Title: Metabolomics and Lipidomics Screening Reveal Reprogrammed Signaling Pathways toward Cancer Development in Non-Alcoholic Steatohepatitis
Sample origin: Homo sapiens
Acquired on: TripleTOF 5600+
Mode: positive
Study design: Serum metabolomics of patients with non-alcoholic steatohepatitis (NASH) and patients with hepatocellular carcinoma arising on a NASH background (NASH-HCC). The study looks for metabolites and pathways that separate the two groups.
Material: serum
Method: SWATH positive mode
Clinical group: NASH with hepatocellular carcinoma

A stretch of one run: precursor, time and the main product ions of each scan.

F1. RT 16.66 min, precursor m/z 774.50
```text
614.195 <11.5>
616.176 <100.0>
617.177 <36.3>
750.045 <14.2>
751.452 <16.7>
752.042 <10.8>
756.560 <10.8>
758.221 <11.2>
759.236 <15.5>
759.376 <10.0>
760.215 <11.8>
761.226 <14.5>
768.488 <10.0>
770.520 <12.2>
```

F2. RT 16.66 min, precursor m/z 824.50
```text
520.280 <12.5>
558.281 <18.2>
616.171 <100.0>
617.178 <45.6>
654.134 <12.0>
750.042 <19.7>
766.012 <22.7>
768.008 <14.8>
776.050 <14.5>
805.442 <17.0>
814.552 <18.6>
816.550 <12.2>
818.503 <14.1>
820.505 <12.3>
```

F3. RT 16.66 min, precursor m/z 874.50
```text
558.293 <19.3>
614.177 <11.0>
616.179 <100.0>
617.179 <56.3>
618.181 <10.8>
851.436 <9.6>
852.998 <11.4>
855.549 <9.4>
858.579 <16.1>
860.642 <12.0>
862.510 <9.4>
865.438 <10.6>
868.529 <10.7>
872.174 <11.6>
```

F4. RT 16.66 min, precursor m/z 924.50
```text
558.299 <4.4>
614.186 <7.4>
615.173 <7.0>
616.179 <100.0>
617.179 <46.7>
618.183 <11.2>
654.136 <15.4>
655.139 <5.5>
904.450 <5.4>
913.477 <5.5>
915.455 <27.3>
916.458 <14.8>
917.478 <5.4>
920.292 <5.3>
```

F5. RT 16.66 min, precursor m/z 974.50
```text
558.300 <7.1>
610.130 <7.3>
616.174 <100.0>
617.175 <45.4>
618.183 <12.4>
654.123 <33.3>
655.131 <9.9>
953.373 <6.9>
957.537 <7.3>
963.351 <11.9>
964.343 <49.8>
965.344 <28.9>
966.347 <26.0>
967.354 <14.0>
```

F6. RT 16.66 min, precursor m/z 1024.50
```text
416.213 <10.9>
558.298 <17.7>
616.176 <100.0>
617.174 <39.1>
654.124 <10.9>
750.063 <8.8>
1003.343 <14.2>
1008.352 <10.8>
1010.582 <10.1>
1012.807 <10.2>
1013.299 <10.8>
1018.347 <10.2>
1020.554 <10.2>
1022.368 <8.8>
```

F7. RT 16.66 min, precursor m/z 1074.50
```text
558.297 <12.5>
582.293 <8.7>
616.176 <100.0>
617.181 <49.7>
618.183 <9.7>
1051.333 <15.9>
1055.464 <8.4>
1061.390 <10.8>
1061.683 <9.3>
1062.461 <10.0>
1063.422 <12.1>
1064.449 <12.1>
1066.508 <8.4>
1070.500 <9.7>
```

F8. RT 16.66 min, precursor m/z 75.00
```text
51.022 <8.7>
53.002 <11.9>
59.050 <100.0>
60.051 <15.3>
60.082 <7.0>
61.028 <5.8>
69.045 <18.5>
70.067 <6.2>
72.078 <4.5>
73.067 <9.0>
```

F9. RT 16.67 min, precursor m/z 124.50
```text
58.066 <62.5>
59.050 <29.8>
59.072 <15.5>
65.041 <12.4>
66.046 <11.1>
73.065 <16.3>
77.040 <9.2>
91.055 <11.5>
109.014 <11.5>
114.092 <11.2>
118.087 <100.0>
119.087 <16.0>
121.029 <12.1>
122.100 <13.5>
```

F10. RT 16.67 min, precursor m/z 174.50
```text
73.064 <35.5>
79.053 <24.7>
91.052 <27.3>
95.084 <26.7>
133.064 <33.8>
135.043 <61.6>
135.105 <36.2>
143.084 <25.3>
149.022 <100.0>
158.153 <93.8>
163.036 <31.1>
171.115 <28.4>
171.147 <24.4>
172.103 <25.3>
```

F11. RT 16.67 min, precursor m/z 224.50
```text
55.053 <26.1>
69.069 <20.7>
73.062 <30.8>
77.038 <27.5>
91.053 <29.0>
93.067 <30.2>
95.084 <24.2>
119.047 <26.1>
149.021 <100.0>
159.066 <29.2>
165.053 <34.0>
205.155 <70.8>
206.162 <28.5>
207.164 <20.8>
```

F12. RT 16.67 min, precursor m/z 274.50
```text
57.070 <4.5>
121.027 <5.5>
149.023 <100.0>
150.026 <10.4>
158.188 <4.0>
205.083 <7.4>
252.267 <9.2>
256.300 <10.0>
264.266 <6.5>
265.251 <5.9>
269.212 <4.7>
270.314 <75.5>
271.321 <16.5>
```
